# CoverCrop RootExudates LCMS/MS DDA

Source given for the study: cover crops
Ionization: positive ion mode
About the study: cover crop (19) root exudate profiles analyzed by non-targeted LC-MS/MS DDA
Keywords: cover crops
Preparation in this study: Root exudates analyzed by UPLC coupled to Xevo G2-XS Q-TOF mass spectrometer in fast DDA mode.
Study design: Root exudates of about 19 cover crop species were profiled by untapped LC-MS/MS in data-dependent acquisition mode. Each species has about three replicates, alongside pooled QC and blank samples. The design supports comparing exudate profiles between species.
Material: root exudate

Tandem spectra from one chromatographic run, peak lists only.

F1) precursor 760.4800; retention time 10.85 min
mzs = { 115.0861, 131.0780, 140.1165, 203.1299, 249.1927, 308.1871, 383.2246, 397.1907, 397.2589, 399.2033, 443.3564, 484.7930, 511.1642, 512.2081, 563.7018, 617.4431, 619.4265, 620.4638, 621.7215, 629.0645, 640.0315, 641.4233, 674.3909, 688.5433, 689.9613, 698.4214, 740.4034, 760.4864 };
intensities = { 2, 2, 3, 1, 2, 1, 1, 2, 1, 1, 1, 1, 1, 1, 1, 1, 1, 2, 1, 1, 2, 2, 1, 1, 1, 1, 3, 100 };

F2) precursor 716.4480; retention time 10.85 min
mzs = { 133.0829, 157.1261, 207.1296, 219.1616, 234.2317, 243.2128, 353.1765, 385.1742, 386.1759, 387.1727, 387.1877, 439.3151, 448.2430, 461.3106, 463.6716, 477.2923, 544.2921, 552.2776, 565.3175, 576.4484, 594.9999, 603.8206, 604.3450, 625.8947, 634.3710, 635.4346, 693.4864, 716.4578 };
intensities = { 2, 2, 1, 1, 1, 1, 1, 2, 2, 2, 1, 1, 1, 1, 1, 1, 1, 1, 1, 1, 2, 1, 1, 2, 1, 2, 1, 100 };

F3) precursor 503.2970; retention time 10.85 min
mzs = { 117.0579, 135.0822, 167.0498, 240.1679, 245.2326, 263.1513, 275.1237, 296.1742, 335.2683, 379.1483, 379.1650, 380.1664, 381.1528, 381.1653, 385.1979, 396.2379, 398.1863, 413.4986, 422.2192, 439.2069, 463.2527, 463.2921, 463.3581, 467.3040, 467.8067, 467.8237, 468.3141, 474.2878 };
intensities = { 6, 13, 9, 8, 9, 6, 8, 6, 6, 9, 17, 100, 14, 20, 12, 6, 15, 6, 9, 9, 9, 6, 12, 67, 48, 16, 6, 9 };

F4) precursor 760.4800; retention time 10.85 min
mzs = { 144.0257, 177.1095, 229.0964, 299.1826, 401.1484, 417.2578, 423.7316, 461.2281, 503.2957, 519.9723, 563.0436, 578.8240, 596.4481, 641.0034, 661.9293, 678.4521, 689.3870, 705.3651, 719.3638, 721.3571, 722.4768, 732.4803, 732.9167, 736.6022, 737.4809, 749.4515, 751.7853, 760.4867 };
intensities = { 1, 2, 1, 1, 2, 1, 2, 1, 1, 1, 1, 2, 2, 2, 1, 3, 1, 3, 1, 1, 3, 2, 2, 3, 2, 1, 2, 100 };

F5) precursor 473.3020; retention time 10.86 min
mzs = { 95.0840, 100.1094, 102.0527, 112.1143, 203.0931, 227.2033, 232.1133, 263.1031, 263.1123, 269.2440, 315.1613, 325.1921, 331.7066, 341.1506, 343.1705, 372.1759, 372.2577, 380.2288, 390.3063, 392.2110, 392.2412, 393.2211, 414.2390, 416.2854, 418.3695, 430.3292, 456.3201, 465.4328 };
intensities = { 31, 31, 46, 46, 32, 55, 32, 69, 34, 95, 100, 51, 42, 52, 42, 40, 51, 43, 32, 40, 43, 38, 55, 35, 42, 34, 37, 43 };

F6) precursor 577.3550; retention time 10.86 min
mzs = { 104.0482, 112.1081, 150.1168, 166.0905, 173.1305, 184.0709, 213.1201, 247.1110, 248.1390, 251.1606, 301.0878, 306.8442, 316.1058, 332.1632, 388.2135, 421.2966, 427.3024, 436.4934, 437.3414, 448.2888, 470.0370, 479.3927, 493.3016, 518.1982, 537.3425, 540.8342, 546.3807, 559.3950 };
intensities = { 28, 45, 100, 31, 35, 28, 24, 41, 24, 28, 27, 35, 29, 50, 25, 31, 54, 71, 27, 28, 25, 26, 25, 26, 31, 41, 24, 24 };

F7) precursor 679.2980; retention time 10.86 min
mzs = { 101.0612, 188.1111, 245.0898, 245.1483, 248.2397, 358.3758, 375.2437, 380.0769, 401.1893, 409.2032, 426.9072, 433.2603, 440.3773, 467.7131, 484.5494, 506.2024, 527.2816, 531.2814, 567.2204, 576.7705, 598.4752, 609.3569, 639.3674, 649.0759, 649.4212, 657.9862, 662.4327 };
intensities = { 44, 40, 38, 54, 100, 41, 46, 33, 67, 33, 34, 48, 33, 36, 39, 51, 33, 93, 34, 71, 33, 39, 51, 35, 33, 40, 86 };

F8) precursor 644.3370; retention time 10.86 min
mzs = { 100.1155, 101.0613, 133.0966, 143.1143, 170.0966, 173.1604, 305.6696, 385.1793, 385.3181, 408.6963, 446.2679, 456.1379, 461.2010, 461.2900, 463.2530, 475.7942, 519.3299, 523.2673, 547.8190, 548.4188, 567.2996, 592.8336, 613.9052, 622.8925, 625.4498, 626.3921, 630.4102 };
intensities = { 39, 32, 44, 32, 100, 83, 45, 58, 49, 88, 79, 34, 34, 45, 35, 39, 52, 32, 47, 34, 35, 36, 79, 32, 47, 32, 39 };

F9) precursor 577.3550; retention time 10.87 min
mzs = { 95.0949, 123.0803, 155.0714, 159.0755, 174.1314, 309.1494, 312.0666, 312.9164, 317.1799, 365.1373, 383.2434, 405.7758, 406.2568, 411.3085, 425.8387, 461.2402, 489.1007, 500.1954, 506.4525, 508.8125, 533.0000, 537.2066, 537.2664, 569.2047, 570.1569 };
intensities = { 77, 54, 46, 37, 77, 98, 38, 55, 45, 97, 44, 38, 37, 45, 42, 65, 36, 46, 46, 47, 100, 42, 86, 63, 65 };

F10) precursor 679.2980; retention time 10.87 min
mzs = { 129.0097, 345.0558, 456.1595, 534.9379, 559.0280, 568.3334, 594.2768, 599.4440, 609.3660, 637.4169, 643.5103, 665.6882 };
intensities = { 47, 63, 51, 52, 95, 45, 67, 49, 82, 88, 100, 47 };

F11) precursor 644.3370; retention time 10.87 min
mzs = { 87.0473, 98.0721, 133.1068, 177.1127, 201.1675, 265.1753, 269.1115, 295.1321, 312.0855, 355.0846, 385.1827, 401.1591, 429.3008, 443.1497, 461.7714, 467.7547, 490.2590, 520.8658, 521.9432, 530.5805, 532.3810, 564.4117, 571.8996, 582.8322, 584.3118, 595.9208, 617.7516, 629.3901 };
intensities = { 46, 70, 61, 100, 40, 40, 49, 42, 42, 61, 60, 42, 81, 45, 39, 63, 49, 64, 58, 42, 91, 37, 66, 45, 55, 45, 64, 60 };

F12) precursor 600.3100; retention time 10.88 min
mzs = { 89.0643, 105.0717, 133.0857, 147.1060, 164.1068, 175.1551, 274.1512, 277.1716, 285.1388, 285.2483, 301.2311, 375.2090, 377.2211, 394.2466, 397.1910, 415.2502, 415.2665, 448.3051, 487.9507, 502.6661, 513.7715, 527.4109, 529.3633, 539.2102, 548.2924, 560.0772, 568.3063, 582.4940 };
intensities = { 60, 41, 52, 35, 36, 42, 47, 45, 39, 49, 35, 56, 100, 49, 35, 35, 52, 41, 60, 75, 35, 92, 85, 66, 55, 75, 35, 84 };

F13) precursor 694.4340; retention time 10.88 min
mzs = { 89.0669, 112.1128, 115.1136, 147.0997, 233.1777, 291.2287, 299.1991, 333.2130, 356.9999, 361.2905, 410.8008, 412.7191, 421.1608, 538.7510, 580.6970, 586.5444, 587.7109, 627.0333, 647.3539, 660.5123, 665.4420, 676.3680, 677.1075, 677.4795, 690.3491 };
intensities = { 63, 40, 33, 36, 35, 47, 100, 43, 35, 57, 36, 40, 30, 33, 54, 33, 64, 43, 52, 49, 46, 69, 48, 30, 47 };

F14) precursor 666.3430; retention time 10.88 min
mzs = { 121.0606, 146.1026, 158.1127, 183.2031, 219.1283, 326.2442, 372.2542, 381.3270, 385.1730, 395.6670, 416.1938, 473.2756, 497.7070, 539.2345, 558.2941, 581.2023, 587.8542, 598.9271, 606.3776, 626.3676, 647.7218, 652.3851 };
intensities = { 36, 57, 47, 90, 69, 35, 49, 56, 58, 69, 39, 43, 42, 42, 90, 100, 34, 43, 36, 45, 58, 53 };

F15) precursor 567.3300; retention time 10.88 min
mzs = { 91.0616, 93.0701, 105.0699, 165.1679, 258.2357, 265.1692, 273.1736, 276.0196, 293.2151, 314.2023, 333.1752, 385.1859, 401.1710, 414.2622, 419.2698, 422.1504, 442.2574, 452.3138, 463.3845, 477.8164, 480.1500, 527.0997, 527.2767, 532.3761, 549.3481, 550.1620, 562.3213, 565.3308 };
intensities = { 30, 41, 100, 42, 27, 31, 36, 34, 30, 28, 35, 66, 32, 28, 38, 27, 33, 27, 28, 32, 31, 39, 62, 30, 28, 34, 32, 30 };

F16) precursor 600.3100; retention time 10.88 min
mzs = { 87.0441, 133.0881, 136.1101, 139.0770, 157.1068, 213.0935, 243.0720, 253.1589, 274.1129, 295.2107, 341.7462, 375.1969, 385.1751, 413.1986, 421.2957, 440.2379, 478.1773, 490.3763, 502.1042, 504.3148, 518.2897, 518.3525, 520.6232, 554.4042 };
intensities = { 65, 100, 51, 37, 49, 66, 41, 48, 38, 51, 56, 59, 83, 72, 52, 51, 52, 46, 89, 45, 49, 60, 44, 53 };

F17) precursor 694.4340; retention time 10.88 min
mzs = { 81.0413, 133.0829, 153.1044, 191.1122, 193.0437, 208.1095, 261.2240, 267.0981, 273.1795, 336.2787, 341.3574, 360.2180, 395.2664, 425.2357, 430.1179, 443.2687, 444.7824, 482.2801, 503.2813, 514.2725, 539.6523, 545.6361, 574.0157, 576.3298, 582.3146, 639.4138, 676.4429, 685.5118 };
intensities = { 30, 52, 41, 100, 44, 37, 38, 50, 34, 40, 33, 30, 35, 72, 30, 34, 32, 50, 34, 34, 50, 37, 34, 37, 30, 33, 38, 76 };

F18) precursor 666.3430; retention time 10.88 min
mzs = { 117.0931, 142.1260, 191.1341, 223.1471, 237.1273, 267.2880, 273.1695, 305.1129, 325.0725, 379.6709, 407.3137, 414.3621, 429.2375, 514.4120, 515.8019, 521.7566, 561.3264, 595.1783, 623.3407, 628.4381, 630.1066, 640.8128, 642.3625, 654.8957, 661.0829 };
intensities = { 53, 56, 44, 44, 41, 42, 44, 55, 39, 47, 68, 94, 70, 39, 39, 39, 100, 47, 58, 61, 58, 56, 58, 44, 45 };

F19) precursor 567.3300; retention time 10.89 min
mzs = { 85.0437, 94.0742, 120.0840, 163.1545, 197.1203, 223.1704, 226.1454, 236.1522, 238.1892, 311.7073, 325.1035, 335.2408, 339.1997, 385.1844, 386.1824, 386.1973, 398.7334, 421.3118, 446.1552, 467.3289, 468.4510, 485.8615, 524.4487, 533.3400, 558.9135 };
intensities = { 47, 90, 55, 47, 57, 57, 50, 100, 66, 86, 83, 86, 60, 99, 71, 92, 59, 93, 79, 48, 95, 52, 52, 48, 50 };

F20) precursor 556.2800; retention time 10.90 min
mzs = { 89.0619, 97.1005, 99.1154, 122.0492, 133.0891, 199.1726, 206.0452, 227.1950, 255.2366, 283.2640, 283.2775, 295.1718, 352.3651, 354.7140, 371.2247, 395.1803, 399.9137, 419.3936, 423.2558, 425.7649, 447.7927, 468.0341, 473.0941, 504.6617, 515.3488, 516.2881, 529.2810, 544.7486 };
intensities = { 58, 18, 17, 18, 67, 100, 19, 20, 17, 52, 94, 16, 16, 17, 26, 14, 58, 30, 14, 20, 26, 24, 18, 28, 14, 19, 25, 31 };

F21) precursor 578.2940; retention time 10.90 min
mzs = { 81.0719, 133.0074, 139.1089, 142.1618, 147.1066, 149.0325, 163.1522, 197.0547, 199.1056, 243.1166, 271.1655, 301.0820, 335.2130, 351.2629, 355.2336, 361.7618, 367.2259, 379.1979, 396.7988, 420.2933, 428.2329, 504.4855, 506.4672, 507.2807, 519.8404, 520.2325, 543.3047, 564.3506 };
intensities = { 26, 26, 24, 50, 31, 84, 41, 26, 54, 24, 36, 37, 26, 28, 40, 25, 27, 28, 24, 28, 61, 34, 100, 26, 32, 39, 42, 26 };

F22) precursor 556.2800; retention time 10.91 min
mzs = { 89.0601, 112.1114, 112.1166, 115.1192, 129.0980, 133.0835, 133.0900, 135.0774, 145.1119, 147.1095, 177.1083, 199.1664, 213.2283, 221.1339, 231.1601, 273.2397, 283.2550, 283.2655, 295.1701, 296.1706, 371.2377, 385.1676, 421.1186, 431.2625, 451.7911, 482.2795, 536.6721, 540.4108 };
intensities = { 100, 26, 46, 26, 28, 24, 45, 23, 35, 24, 29, 83, 55, 37, 43, 21, 73, 94, 34, 23, 24, 26, 20, 44, 27, 21, 41, 37 };

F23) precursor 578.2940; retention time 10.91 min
mzs = { 105.0379, 109.1099, 135.1037, 139.1102, 145.1274, 226.1389, 239.2121, 246.1581, 306.9001, 313.0645, 347.1547, 392.3606, 398.3063, 415.3103, 415.3265, 451.3045, 461.9959, 463.8222, 508.2960, 508.3355, 515.2208, 520.2973, 527.3090, 535.2127, 543.3944, 545.9861, 547.3490, 552.7131 };
intensities = { 38, 38, 47, 28, 29, 30, 42, 38, 34, 36, 29, 30, 32, 33, 80, 38, 50, 27, 77, 100, 31, 35, 34, 35, 28, 37, 84, 27 };

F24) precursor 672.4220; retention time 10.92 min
mzs = { 67.0180, 100.1150, 117.0944, 175.1486, 214.0889, 223.1188, 234.8065, 243.2368, 250.1800, 302.7007, 311.2620, 343.1424, 385.1765, 395.2372, 411.3615, 460.8839, 469.8663, 518.2065, 539.2608, 553.3437, 592.2362, 593.3626, 608.2714, 631.8449, 639.7432, 644.3405, 659.1117, 661.8693 };
intensities = { 45, 38, 37, 35, 32, 47, 85, 96, 32, 36, 99, 38, 100, 36, 35, 42, 45, 47, 42, 37, 76, 87, 36, 33, 47, 42, 35, 53 };

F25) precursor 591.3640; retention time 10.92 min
mzs = { 147.1059, 175.1375, 179.1155, 231.0744, 301.1884, 333.0971, 386.1712, 394.2192, 400.1951, 410.2349, 414.2299, 420.3225, 462.7854, 497.8117, 518.6819, 519.3287, 525.3274, 527.1442, 547.8716, 550.2989, 551.2327, 573.3453, 576.3616, 582.7713 };
intensities = { 52, 42, 80, 49, 59, 52, 68, 39, 48, 39, 52, 41, 45, 86, 46, 100, 87, 57, 41, 44, 74, 42, 51, 46 };

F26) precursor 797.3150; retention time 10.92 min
mzs = { 161.1181, 281.0936, 287.1194, 341.2248, 359.2439, 367.1356, 367.1506, 433.2524, 478.2262, 514.4752, 533.7198, 539.2183, 576.7631, 581.4355, 604.4905, 614.4120, 619.0441, 668.2720, 684.1099, 696.3449, 698.4445, 702.0133, 711.7533, 712.2772, 729.7292, 754.3071, 755.2880, 797.3223 };
intensities = { 1, 3, 1, 1, 1, 1, 2, 1, 1, 2, 2, 1, 3, 1, 1, 7, 2, 2, 2, 1, 1, 1, 2, 2, 1, 3, 2, 100 };

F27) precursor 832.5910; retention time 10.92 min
mzs = { 89.0591, 101.0546, 101.0628, 117.0938, 217.1433, 231.1643, 233.1903, 273.2147, 275.1856, 281.0630, 367.2658, 407.2679, 452.9704, 529.6769, 607.4405, 664.0545, 723.3881, 734.2710, 747.3616, 748.9730, 755.9866, 756.3775, 775.8660, 789.4359, 791.3452, 801.3949, 804.5151, 832.6008 };
intensities = { 11, 40, 98, 18, 18, 8, 8, 12, 21, 13, 8, 10, 8, 12, 7, 7, 7, 8, 11, 8, 10, 8, 9, 12, 14, 13, 13, 100 };

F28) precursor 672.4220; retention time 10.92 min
mzs = { 87.0647, 97.1057, 115.0765, 133.0881, 147.0849, 166.1549, 175.1024, 219.0854, 236.1638, 292.1476, 306.2163, 362.2791, 388.3148, 491.1880, 494.8133, 502.2797, 517.3861, 568.3575, 570.2663, 593.3320, 613.1549, 614.4114, 620.1122, 620.4598, 629.3008, 650.8683, 654.5679 };
intensities = { 58, 55, 43, 97, 45, 55, 100, 58, 98, 50, 83, 45, 47, 87, 75, 47, 43, 48, 45, 67, 47, 70, 45, 43, 75, 53, 55 };

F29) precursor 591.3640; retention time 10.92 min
mzs = { 188.0975, 301.1648, 348.2648, 373.2304, 384.1771, 413.3240, 416.2769, 446.3315, 493.1449, 503.8251, 505.5187, 514.8613, 545.3701, 545.8599, 547.3915, 551.2758, 558.3389, 559.9698, 568.0273, 571.7089, 574.3067, 575.3402, 589.5664 };
intensities = { 45, 100, 46, 45, 42, 45, 39, 46, 70, 93, 51, 51, 41, 39, 48, 74, 46, 51, 77, 61, 38, 48, 38 };

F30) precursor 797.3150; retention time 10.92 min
mzs = { 116.0762, 321.1314, 325.2796, 349.1558, 367.1256, 367.1388, 375.0696, 389.2572, 402.1646, 460.9795, 475.1842, 513.1870, 554.7794, 581.4501, 587.1735, 614.3843, 625.0691, 648.1503, 668.7677, 692.3604, 711.2850, 713.9016, 754.2710, 755.4156, 757.7915, 761.0037, 781.5414, 797.3220 };
intensities = { 1, 1, 1, 1, 1, 3, 1, 1, 1, 1, 1, 1, 2, 1, 2, 1, 1, 1, 5, 1, 2, 1, 1, 2, 1, 2, 1, 100 };

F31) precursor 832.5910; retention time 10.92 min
mzs = { 101.0539, 101.0613, 102.0669, 117.0919, 133.0944, 159.1085, 197.1546, 217.1427, 275.1888, 356.0947, 385.1744, 393.2277, 512.3267, 527.2659, 544.3665, 626.3541, 629.2935, 638.3527, 645.0884, 650.9130, 662.5030, 683.7847, 706.2201, 710.7350, 745.9728, 747.3716, 761.3002, 832.5793 };
intensities = { 17, 100, 11, 11, 8, 15, 5, 12, 10, 15, 13, 7, 6, 5, 6, 6, 5, 5, 8, 6, 6, 10, 12, 16, 6, 26, 6, 28 };

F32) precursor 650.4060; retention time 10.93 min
mzs = { 101.0614, 103.0812, 193.1276, 206.0173, 207.0672, 238.8282, 289.0108, 323.2247, 324.8806, 374.1612, 379.2292, 386.1851, 450.9120, 482.2829, 488.8954, 501.6005, 502.3731, 520.2339, 527.4784, 529.3157, 529.6618, 549.4741, 556.1581, 556.3542, 578.4976, 605.2900, 639.2139, 645.8999 };
intensities = { 43, 49, 27, 29, 42, 40, 82, 34, 30, 28, 100, 27, 34, 100, 38, 73, 34, 40, 33, 39, 100, 49, 52, 52, 30, 27, 31, 49 };

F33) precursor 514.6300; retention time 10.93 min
mzs = { 151.0734, 243.1256, 295.1964, 314.0077, 317.2672, 322.6872, 335.1627, 351.3115, 377.1996, 395.2372, 405.2700, 413.2424, 432.3779, 437.2364, 475.3158, 475.3387, 478.3650, 497.1407, 497.3043, 498.3364, 501.8221 };
intensities = { 47, 27, 24, 23, 100, 26, 24, 38, 24, 27, 39, 31, 28, 27, 23, 42, 23, 30, 32, 57, 38 };

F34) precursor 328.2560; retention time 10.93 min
mzs = { 70.0563, 81.0664, 90.0560, 100.1109, 127.0925, 128.0510, 135.1156, 140.0593, 154.0419, 161.0638, 167.0936, 187.1094, 200.1483, 202.1205, 219.0943, 223.8972, 225.0744, 227.1206, 240.0935, 241.0809, 245.9309, 246.1583, 247.1873, 252.9478, 254.9443, 255.1208, 282.1400, 288.3061 };
intensities = { 14, 25, 100, 13, 21, 31, 19, 42, 19, 16, 18, 18, 16, 17, 31, 16, 16, 17, 39, 33, 23, 23, 15, 28, 19, 46, 17, 21 };

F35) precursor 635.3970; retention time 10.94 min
mzs = { 89.0662, 203.1436, 213.2345, 291.1583, 295.1788, 322.6728, 335.7436, 485.2956, 514.9806, 536.6516, 539.4165, 539.4326, 540.4144, 557.4427, 564.4695, 573.3265, 577.4008, 600.4675, 607.7047, 622.3533, 623.3508, 623.4996, 625.1143 };
intensities = { 26, 36, 50, 23, 22, 20, 22, 28, 19, 21, 45, 58, 21, 100, 19, 21, 28, 20, 23, 23, 25, 20, 21 };

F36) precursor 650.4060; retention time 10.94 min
mzs = { 83.0876, 89.0576, 103.0770, 126.1261, 132.0691, 156.0793, 158.0338, 187.1146, 217.0756, 320.2293, 325.0769, 351.2304, 369.2916, 386.3791, 398.1428, 413.1325, 419.7085, 509.2950, 529.3256, 551.4289, 552.2937, 556.0803, 607.2345, 610.1426, 619.9356, 621.1516, 629.7343, 633.2179 };
intensities = { 32, 30, 31, 40, 42, 38, 100, 25, 28, 30, 30, 30, 69, 28, 26, 25, 32, 40, 39, 42, 31, 47, 26, 33, 29, 26, 27, 29 };

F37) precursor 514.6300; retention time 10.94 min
mzs = { 55.0495, 111.0883, 139.0709, 229.1046, 237.1707, 246.1439, 372.0978, 381.0575, 405.3114, 430.2115, 444.7180, 450.3428, 453.2904, 466.1362, 473.1672, 474.2650, 475.2517, 495.3107, 496.3857, 501.4134 };
intensities = { 53, 58, 84, 68, 77, 47, 63, 44, 46, 63, 56, 56, 47, 65, 47, 100, 93, 72, 75, 53 };

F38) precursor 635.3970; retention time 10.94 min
mzs = { 117.0926, 145.1032, 148.1096, 175.1401, 215.0366, 221.1387, 224.1602, 226.1864, 241.2119, 273.1097, 275.1678, 302.6745, 330.1385, 371.2300, 383.2713, 389.2658, 445.2735, 449.3077, 514.6615, 532.2890, 534.5952, 539.4127, 548.6632, 571.0395, 591.3887, 595.0568, 602.3414, 609.3491 };
intensities = { 32, 34, 30, 31, 31, 30, 38, 41, 67, 43, 33, 32, 34, 32, 47, 29, 31, 39, 52, 31, 49, 100, 34, 32, 30, 55, 33, 38 };

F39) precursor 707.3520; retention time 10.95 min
mzs = { 587.4141, 707.3623 };
intensities = { 1, 100 };

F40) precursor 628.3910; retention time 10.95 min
mzs = { 112.1145, 117.0963, 135.1573, 147.1029, 175.1390, 177.1076, 195.1439, 287.0730, 325.2605, 327.7025, 367.7592, 376.3078, 398.2078, 401.1508, 439.2453, 445.0816, 452.2216, 479.2831, 510.2231, 516.9744, 527.8765, 548.8851, 585.2691, 586.0051, 599.3943, 606.0278, 608.8243, 613.4206 };
intensities = { 57, 32, 36, 40, 34, 43, 43, 34, 36, 32, 43, 35, 32, 73, 31, 32, 32, 33, 52, 100, 38, 34, 33, 41, 36, 40, 39, 58 };

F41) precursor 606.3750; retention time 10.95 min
mzs = { 213.2203, 251.1381, 252.0954, 276.1436, 289.8885, 323.2427, 355.2163, 357.2249, 374.1619, 383.1801, 385.8065, 394.2158, 400.2596, 408.1937, 447.2908, 449.2697, 485.3114, 516.3740, 517.3572, 566.9449, 589.4623, 593.9665 };
intensities = { 64, 47, 64, 47, 77, 100, 47, 53, 62, 49, 49, 72, 57, 47, 47, 62, 87, 57, 47, 68, 60, 68 };

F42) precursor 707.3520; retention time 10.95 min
mzs = { 639.0018, 707.3622 };
intensities = { 1, 100 };

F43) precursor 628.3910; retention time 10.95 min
mzs = { 97.0656, 117.0907, 146.0896, 177.1123, 199.0941, 221.1495, 265.2531, 271.2570, 315.1850, 359.2794, 365.1976, 385.1806, 390.6786, 419.3676, 423.7775, 426.4738, 449.3093, 468.7378, 476.3349, 511.2662, 526.3820, 550.1573, 551.3940, 564.1498, 587.2303 };
intensities = { 21, 20, 21, 28, 22, 25, 23, 23, 23, 27, 24, 29, 21, 20, 100, 23, 23, 22, 33, 20, 23, 23, 26, 32, 36 };

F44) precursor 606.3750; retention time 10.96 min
mzs = { 112.1102, 133.0894, 183.1077, 222.1865, 267.2628, 293.1891, 299.1540, 301.2516, 305.2095, 335.1162, 372.2766, 379.1248, 386.1779, 408.7936, 447.6982, 453.1731, 468.1259, 542.0140, 542.9194, 544.3754, 561.3770, 577.3415, 578.3566, 582.9511 };
intensities = { 22, 100, 22, 26, 23, 22, 60, 20, 23, 19, 25, 22, 19, 38, 35, 39, 19, 24, 20, 31, 19, 37, 34, 27 };

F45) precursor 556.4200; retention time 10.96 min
mzs = { 89.0664, 107.0828, 133.0851, 171.1394, 172.1489, 177.1122, 182.1527, 221.1560, 228.1314, 256.2333, 288.2389, 295.1843, 301.2788, 311.2925, 313.2780, 348.2472, 371.2361, 371.9514, 380.2434, 411.2661, 430.7843, 487.3288, 497.3882, 516.3438, 521.5111, 539.4264, 556.4161 };
intensities = { 28, 24, 62, 100, 24, 97, 29, 24, 30, 22, 40, 28, 28, 44, 28, 24, 60, 25, 31, 26, 54, 28, 57, 35, 46, 93, 61 };

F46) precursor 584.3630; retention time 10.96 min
mzs = { 57.0707, 103.0400, 111.0839, 119.0671, 302.2186, 302.2320, 305.0960, 306.0903, 306.0997, 320.2658, 346.1075, 385.1764, 387.1119, 401.7533, 436.8857, 444.1392, 461.1959, 468.3143, 482.7165, 494.2305, 529.8444, 548.4633, 562.3436, 565.3984, 566.4838, 566.5029, 567.1495, 567.4774 };
intensities = { 34, 45, 43, 30, 52, 52, 58, 41, 100, 45, 30, 46, 33, 33, 31, 52, 35, 35, 46, 41, 34, 78, 36, 33, 56, 49, 42, 63 };

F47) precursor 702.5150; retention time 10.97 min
mzs = { 89.0580, 89.0636, 114.0570, 117.0900, 133.0870, 133.0963, 135.0839, 177.1126, 221.1421, 267.2008, 322.2323, 335.2617, 336.2363, 353.2106, 362.1357, 419.2427, 453.1098, 453.1301, 500.8018, 503.3077, 503.3304, 504.3204, 514.3416, 582.9625, 625.3802, 680.8989, 680.9427, 686.3908 };
intensities = { 17, 10, 8, 11, 67, 19, 10, 74, 16, 8, 8, 12, 14, 13, 12, 13, 11, 16, 11, 100, 19, 33, 8, 9, 9, 8, 10, 11 };

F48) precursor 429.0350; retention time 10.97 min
mzs = { 83.0475, 83.0875, 91.0567, 95.0791, 95.0880, 101.0650, 111.0518, 129.0581, 135.0837, 142.0779, 145.0975, 169.1097, 171.0043, 183.0595, 189.0146, 189.0242, 209.1148, 217.2110, 225.0926, 231.1247, 298.1324, 302.1969, 309.2086, 314.1482, 321.0961, 388.1942, 411.2835, 426.4676 };
intensities = { 43, 34, 25, 29, 26, 26, 56, 26, 29, 24, 24, 31, 52, 41, 29, 25, 29, 29, 52, 25, 24, 27, 31, 27, 29, 100, 29, 29 };

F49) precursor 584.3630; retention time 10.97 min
mzs = { 59.0504, 108.0856, 129.1051, 133.0864, 210.1132, 246.1534, 255.1770, 302.2147, 302.2317, 305.0966, 306.1002, 307.0978, 307.1836, 363.1914, 380.2155, 385.1830, 386.1864, 449.7182, 460.2181, 468.4795, 503.1779, 524.4500, 548.4668, 549.4902, 558.1458, 566.4776, 570.3257, 576.3764 };
intensities = { 47, 42, 35, 47, 32, 35, 26, 39, 25, 37, 100, 28, 42, 36, 32, 46, 55, 49, 25, 28, 28, 28, 26, 53, 28, 83, 26, 26 };

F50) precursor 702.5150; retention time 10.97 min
mzs = { 117.0926, 133.0847, 134.0955, 147.1035, 177.1174, 221.1395, 265.1694, 265.1858, 327.2019, 351.2466, 381.2165, 385.1835, 386.0615, 405.2648, 415.2616, 453.1170, 491.2140, 493.3651, 497.7307, 503.3073, 503.3259, 611.3879, 621.3542, 644.3854, 661.4225, 675.7598, 680.4221, 702.5187 };
intensities = { 11, 98, 15, 14, 48, 21, 18, 12, 14, 11, 10, 22, 16, 13, 11, 34, 11, 14, 32, 100, 30, 11, 12, 32, 20, 11, 18, 42 };

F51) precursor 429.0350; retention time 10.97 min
mzs = { 106.0743, 121.0686, 121.1004, 147.1238, 159.1218, 169.1190, 173.0734, 182.0846, 193.2010, 201.1743, 256.0947, 267.2748, 270.1965, 272.2091, 285.2089, 287.0898, 301.1356, 317.1445, 325.2326, 333.0514, 342.0334, 372.7779, 376.3142, 384.2611, 388.1818, 411.1845, 411.3427, 412.3499 };
intensities = { 31, 52, 23, 62, 28, 26, 23, 26, 38, 29, 23, 33, 100, 24, 36, 22, 79, 55, 23, 35, 27, 33, 89, 26, 47, 38, 48, 26 };
